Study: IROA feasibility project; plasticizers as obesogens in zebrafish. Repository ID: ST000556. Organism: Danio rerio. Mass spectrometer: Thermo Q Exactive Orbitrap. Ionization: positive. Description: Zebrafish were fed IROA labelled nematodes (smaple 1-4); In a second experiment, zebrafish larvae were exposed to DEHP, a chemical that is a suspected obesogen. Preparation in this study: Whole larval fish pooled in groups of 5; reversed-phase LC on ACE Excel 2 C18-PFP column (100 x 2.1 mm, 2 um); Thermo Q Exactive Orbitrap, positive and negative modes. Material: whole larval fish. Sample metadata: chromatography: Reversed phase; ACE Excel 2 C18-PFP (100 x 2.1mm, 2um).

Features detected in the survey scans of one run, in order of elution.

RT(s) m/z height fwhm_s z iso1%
67 290.181 6.7e4 2 - -
67 145.594 1.8e5 2 - -
67 141.072 4.9e4 16 - -
67 79.520 9.1e4 38 - -
67 434.118 6.8e4 2 2 39
67 159.076 4.6e4 3 - -
68 255.096 2.0e5 2 1 11
68 196.100 9.3e4 2 - -
68 74.096 3.2e5 3 - -
68 123.055 5.8e4 2 - -
68 167.110 5.0e4 2 - -
68 90.503 4.8e4 5 - -
68 120.527 4.3e4 3 - -
68 88.506 1.5e5 3 - -
68 219.972 1.4e5 3 - -
68 116.977 9.4e4 3 - -
68 203.999 7.6e4 3 - -
68 138.058 6.5e4 4 - -
68 79.501 6.3e4 2 - -
68 319.001 5.2e4 2 - -
68 90.548 4.2e4 30 - -
69 124.079 2.3e5 6 - -
69 178.946 2.2e5 3 - -
69 180.984 2.1e5 3 1 11
69 106.517 1.4e5 4 - -
69 102.003 8.9e4 3 - -
69 110.017 6.5e4 3 - -
69 146.007 2.7e5 2 - -
69 176.128 1.4e5 2 - -
69 137.503 6.0e4 2 - -
69 147.005 5.4e4 2 - -
69 129.102 2.8e5 2 1 4
69 118.508 1.8e5 2 - -
69 100.014 1.8e5 3 - -
69 176.008 1.3e5 2 - -
69 109.521 1.0e5 3 - -
69 256.959 9.4e4 2 - -
69 97.994 8.5e4 2 - -
69 196.956 7.3e4 3 - -
69 98.013 5.0e4 3 - -
69 107.998 4.6e4 2 - -
69 128.511 4.4e4 2 - -
69 130.590 2.7e5 2 - -
69 203.149 2.0e5 2 1 9
69 137.999 1.1e5 2 - -
69 117.003 6.6e4 2 - -
69 118.025 5.6e4 4 - -
69 195.948 4.5e4 3 - -
70 139.053 2.8e5 4 - -
70 121.096 1.1e5 2 - -
70 260.171 1.6e5 3 1 11
70 123.103 7.4e4 2 - -
70 173.092 7.5e4 2 - -
70 268.112 6.4e4 2 - -
70 127.039 5.2e4 2 - -
70 113.009 4.9e4 1 - -
70 112.050 4.9e4 3 - -
70 172.116 2.1e5 2 3 25
70 257.670 8.3e4 2 2 28
70 175.107 8.1e4 3 - -
70 165.007 5.8e4 5 - -
71 244.129 2.5e5 3 - -
71 236.110 1.3e5 3 1 18
71 159.112 3.0e5 3 1 9
71 201.620 1.3e5 3 - -
71 203.114 9.3e4 3 - -
71 197.612 5.8e4 3 2 32
71 128.070 4.7e4 31 - -
71 142.086 4.4e4 3 - -
71 106.023 1.9e5 3 - -
71 130.526 5.1e4 3 - -
72 119.018 1.3e5 3 - -
72 152.002 9.8e4 3 - -
72 128.986 7.0e4 3 - -
72 110.975 5.5e4 3 - -
72 115.530 5.4e4 3 - -
72 216.018 4.3e4 3 - -
72 193.001 1.8e5 3 - -
72 170.012 1.5e5 3 - -
72 188.022 1.5e5 3 - -
72 94.515 9.5e4 3 - -
72 135.003 6.8e4 3 - -
72 146.997 6.4e4 3 - -
73 515.143 5.4e4 5 2 47
73 212.103 4.3e4 2 - -
73 102.535 6.2e4 33 - -
73 161.003 4.2e4 67 - -
74 90.504 4.4e4 33 - -
74 146.117 2.1e5 3 1 7
74 164.994 6.0e4 78 - -
74 165.043 5.2e4 3 - -
74 141.065 4.1e4 3 - -
75 189.123 2.3e5 3 1 8
75 82.537 1.9e5 38 - -
75 117.017 8.2e4 2 - -
75 105.509 5.0e4 2 - -
76 95.016 4.9e4 3 - -
76 159.112 3.1e5 3 1 8
76 273.154 1.3e5 3 - -
76 236.110 1.3e5 3 1 20
76 147.112 6.0e4 3 - -
76 142.086 4.5e4 3 - -
77 244.129 2.9e5 3 - -
77 98.512 1.6e5 14 - -
77 265.137 6.5e4 3 1 20
77 211.002 5.2e4 64 - -
77 256.128 4.7e4 3 - -
77 145.035 1.2e5 66 - -
77 233.112 4.2e4 3 - -
77 143.039 5.8e4 55 - -
78 159.100 5.4e4 4 - -
78 131.081 4.5e4 13 - -
78 219.133 7.9e4 3 - -
78 308.064 6.0e4 3 - -
78 112.050 5.7e4 3 - -
79 233.124 9.2e4 3 - -
80 162.076 4.7e4 3 - -
80 88.521 4.8e4 238 - -
81 113.034 1.0e5 4 1 6
83 150.058 4.6e4 3 - -
83 148.019 8.2e4 293 - -
84 88.076 1.2e5 9 - -
84 244.129 7.4e4 4 - -
84 273.154 7.2e4 4 - -
84 198.037 1.0e5 3 - -
84 125.515 4.2e4 3 - -
85 134.045 2.3e5 4 1 5
85 158.045 1.5e5 3 - -
85 137.023 1.4e5 3 - -
85 203.103 7.2e4 4 - -
85 82.026 1.1e5 136 - -
86 107.070 5.3e4 3 - -
86 124.097 5.0e4 3 - -
86 136.062 2.4e5 4 1 7
86 175.041 7.1e4 4 - -
87 197.115 4.3e4 4 - -
87 325.088 1.9e5 3 1 11
87 153.053 1.4e5 3 - -
87 291.117 5.1e4 4 - -
88 190.013 2.6e5 5 - -
88 150.078 9.1e4 3 - -
88 82.537 1.0e5 2 - -
89 130.602 5.2e4 4 - -
89 173.092 1.0e5 3 - -
91 82.537 1.1e5 6 - -
92 308.089 7.1e4 3 1 16
93 130.098 8.3e4 4 - -
93 120.077 4.8e4 129 - -
94 169.061 1.7e5 3 1 11
94 124.063 1.2e5 3 1 7
94 266.073 6.5e4 3 - -
94 88.076 1.2e5 3 - -
95 146.092 1.4e5 3 1 6
96 82.537 1.1e5 2 - -
96 210.076 5.0e4 3 - -
98 114.531 4.3e4 3 - -
98 115.039 1.8e5 3 1 5
98 113.060 1.7e5 4 1 5
98 129.055 7.3e4 4 - -
98 90.020 6.7e4 38 - -
98 172.108 5.9e4 6 2 20
99 82.537 1.0e5 5 - -
100 88.076 1.2e5 5 - -
100 125.032 1.6e5 3 - -
100 103.050 1.4e5 5 - -
102 137.045 6.6e4 4 - -
103 190.143 7.5e4 4 - -
103 89.071 6.8e4 4 - -
103 223.522 5.0e4 3 - -
103 349.053 1.8e5 4 1 11
105 189.123 6.2e4 4 - -
105 152.031 1.1e5 3 - -
105 134.534 9.5e4 3 - -
105 155.031 6.0e4 3 - -
105 323.143 4.4e4 4 1 26
105 115.520 4.1e4 3 - -
105 331.160 9.9e4 3 - -
105 109.028 4.2e4 3 - -
106 185.030 1.9e5 3 1 6
106 270.998 1.4e5 3 - -
106 252.988 9.3e4 3 - -
106 170.032 7.9e4 3 - -
106 191.017 5.6e4 3 - -
107 162.024 4.7e4 3 - -
108 193.623 1.2e5 8 2 24
108 364.065 4.1e4 4 - -
108 147.065 5.1e4 3 - -
108 129.055 5.0e4 4 - -
110 215.017 2.3e5 3 - -
110 435.047 1.6e5 3 - -
110 237.010 1.4e5 3 - -
110 145.513 9.4e4 4 - -
110 147.029 8.6e4 3 - -
110 194.524 8.2e4 3 - -
110 137.015 6.9e4 4 - -
110 136.039 5.0e4 4 - -
110 451.021 4.9e4 3 - -
110 283.007 3.2e5 4 - -
110 293.999 3.0e5 4 1 5
110 116.024 2.4e5 3 - -
110 317.051 1.9e5 2 - -
110 129.018 1.7e5 4 - -
110 133.032 1.5e5 3 - -
110 419.083 1.5e5 2 - -
110 210.060 1.3e5 3 - -
110 255.011 1.2e5 4 - -
110 244.112 1.1e5 2 - -
110 215.078 1.1e5 3 - -
110 149.024 1.0e5 5 - -
110 226.014 8.8e4 2 - -
110 72.007 8.6e4 3 - -
110 176.998 8.1e4 4 - -
110 151.042 7.7e4 3 - -
110 128.009 7.7e4 4 - -
110 237.000 7.5e4 3 - -
110 386.239 7.1e4 3 1 18
110 217.526 6.9e4 2 - -
110 297.971 6.7e4 4 - -
110 146.020 6.4e4 3 - -
110 140.534 6.2e4 4 - -
110 154.518 5.9e4 3 - -
110 175.024 5.3e4 4 - -
110 158.030 5.2e4 3 - -
110 180.040 5.2e4 4 - -
110 269.017 4.8e4 3 - -
110 116.013 4.8e4 3 - -
110 156.509 4.3e4 3 - -
111 121.072 1.2e5 25 - -
111 243.018 9.5e4 4 - -
111 247.998 8.2e4 4 - -
111 278.027 8.2e4 4 - -
111 126.514 8.0e4 4 - -
111 232.076 5.5e4 3 - -
111 114.066 4.1e4 66 - -
111 157.026 5.9e4 3 - -
111 128.107 5.7e4 4 - -
111 244.129 2.4e5 5 - -
111 236.110 1.2e5 4 - -
111 353.143 4.5e4 2 - -
112 168.065 1.6e5 3 - -
113 150.055 4.2e4 3 - -
114 247.128 5.0e4 4 - -
116 273.653 2.2e5 5 2 29
116 175.107 2.1e5 3 1 8
117 139.050 3.3e5 3 1 6
118 126.524 5.6e4 3 - -
118 138.043 1.2e5 3 - -
118 182.104 2.2e5 4 1 8
118 183.051 6.2e4 3 - -
119 175.002 2.4e5 5 1 7
120 122.019 2.3e5 336 - -
122 116.053 2.8e5 257 - -
124 117.055 8.1e4 4 - -
128 187.108 1.1e5 5 1 9
129 244.129 6.0e4 6 - -
129 205.118 6.3e4 4 - -
130 126.027 4.6e4 13 - -
131 228.097 1.2e5 3 1 11
131 250.080 1.3e5 4 1 10
131 79.520 8.9e4 41 - -
131 196.046 4.1e4 4 - -
131 266.053 5.8e4 4 - -
131 367.159 5.1e4 3 - -
132 133.099 6.2e4 4 - -
132 154.083 1.0e5 4 - -
132 219.133 4.4e4 3 - -
133 232.128 1.5e5 4 - -
133 79.520 8.6e4 13 - -
134 110.519 1.8e5 3 - -
134 122.027 1.8e5 3 - -
134 101.023 9.7e4 3 - -
134 224.110 6.7e4 4 1 22
134 299.119 4.9e4 5 - -
134 145.029 1.4e5 3 - -
134 123.047 6.8e4 3 - -
134 179.004 6.2e4 4 - -
134 104.034 5.4e4 6 - -
134 119.524 2.7e5 4 - -
134 131.033 1.2e5 4 - -
135 88.076 1.1e5 6 - -
137 198.076 1.0e5 4 1 10
138 90.976 9.8e4 130 - -
148 332.075 7.8e4 5 1 15
148 88.076 1.2e5 20 - -
149 79.520 8.5e4 4 - -
149 143.162 8.1e4 3 - -
149 140.152 1.6e5 4 - -
149 95.153 1.0e5 4 - -
149 164.147 8.9e4 4 - -
149 82.537 6.7e4 64 - -
149 154.941 4.6e4 235 - -
149 244.129 4.6e4 6 - -
150 79.520 1.1e5 2 - -
151 89.035 1.5e5 218 - -
151 118.984 4.4e4 5 - -
151 76.040 5.2e4 50 - -
151 154.083 2.4e5 3 1 6
151 139.964 1.6e5 312 - -
151 133.099 1.1e5 4 - -
151 126.990 1.0e5 306 - -
151 144.992 8.9e4 331 - -
151 140.961 4.6e4 290 - -
151 139.119 1.4e5 4 - -
151 348.068 6.5e4 4 1 12
151 90.110 6.5e4 4 - -
151 136.115 4.7e4 4 - -
152 160.104 2.4e5 4 - -
152 169.976 7.2e4 190 - -
152 119.045 4.7e4 5 - -
152 216.054 4.5e4 4 - -
152 125.071 4.5e4 5 - -
152 84.064 4.4e4 5 - -
152 145.954 4.6e4 268 - -
153 79.520 9.6e4 10 - -
153 143.959 9.6e4 312 - -
153 83.022 3.2e5 2 - -
154 146.165 1.0e5 146 - -
154 166.073 6.8e4 4 - -
158 99.055 7.5e4 80 - -
161 247.128 4.6e4 5 - -
161 88.076 1.1e5 3 - -
161 302.163 8.2e4 6 2 31
162 142.123 1.0e5 6 - -
162 282.491 6.3e4 15 - -
163 175.107 1.4e5 4 1 8
164 183.042 4.1e4 4 - -
165 245.076 2.0e5 4 1 13
165 267.058 1.2e5 4 1 11
165 171.534 1.9e5 4 2 12
168 106.539 4.1e4 17 - -
173 121.040 2.4e5 4 1 6
173 187.986 1.1e5 283 - -
178 160.133 4.7e4 5 - -
179 158.154 5.9e4 5 - -
180 159.112 4.1e4 6 - -
189 113.060 8.1e4 8 - -
189 153.052 8.5e4 7 - -
189 238.092 2.2e5 5 - -
189 239.101 2.1e5 5 - -
189 240.109 1.1e5 5 1 8
189 165.064 4.7e4 4 - -
189 181.035 4.6e4 4 - -
190 164.056 4.6e4 4 - -
191 201.028 1.2e5 5 - -
191 344.057 6.9e4 5 - -
192 189.521 1.6e5 5 2 13
192 269.161 4.1e4 6 - -
194 88.076 1.1e5 25 - -
197 126.027 4.2e4 48 - -
203 129.064 9.7e4 5 - -
203 266.032 6.8e4 5 - -
203 123.044 2.0e5 6 - -
203 210.083 1.8e5 4 - -
203 187.098 1.7e5 5 - -
203 147.044 7.1e4 5 1 11
203 153.064 4.9e4 4 - -
203 107.049 4.3e4 8 - -
203 204.063 2.7e5 4 1 8
203 119.049 8.2e4 5 - -
203 125.069 5.4e4 5 - -
203 272.053 5.3e4 5 - -
204 79.520 9.5e4 122 - -
207 113.023 5.6e4 7 - -
208 260.072 5.2e4 6 - -
209 166.073 6.7e4 5 - -
213 150.529 4.2e4 5 - -
214 148.026 2.5e5 5 - -
214 88.076 1.1e5 12 - -
214 159.535 1.1e5 4 2 11
214 182.067 1.1e5 5 1 7
214 226.057 7.8e4 5 - -
214 181.060 2.1e5 5 - -
214 202.034 1.7e5 5 - -
214 139.022 5.1e4 4 - -
215 130.017 6.8e4 272 - -
216 169.047 1.6e5 5 1 8
216 122.528 5.6e4 5 - -
216 101.060 1.1e5 6 1 8
216 147.065 9.6e4 5 1 8
217 131.533 5.0e4 5 - -
217 164.092 4.1e4 5 - -
217 186.616 1.5e5 7 2 17
219 79.022 4.3e4 1 - -
226 224.110 4.5e4 5 - -
227 90.977 9.4e4 58 - -
227 159.044 7.4e4 5 2 18
228 232.128 7.9e4 5 - -
228 79.022 4.9e4 2 - -
229 317.080 4.7e4 6 - -
229 136.041 7.5e4 6 - -
229 204.134 1.7e5 6 1 11
229 79.021 5.4e4 13 - -
230 88.076 1.2e5 16 1 7
234 79.022 5.0e4 48 - -
239 139.087 6.1e4 6 - -
242 204.134 1.2e5 6 1 10
246 88.076 1.1e5 11 - -
249 139.037 4.7e4 5 - -
249 99.044 9.0e4 6 - -
250 88.076 1.0e5 7 - -
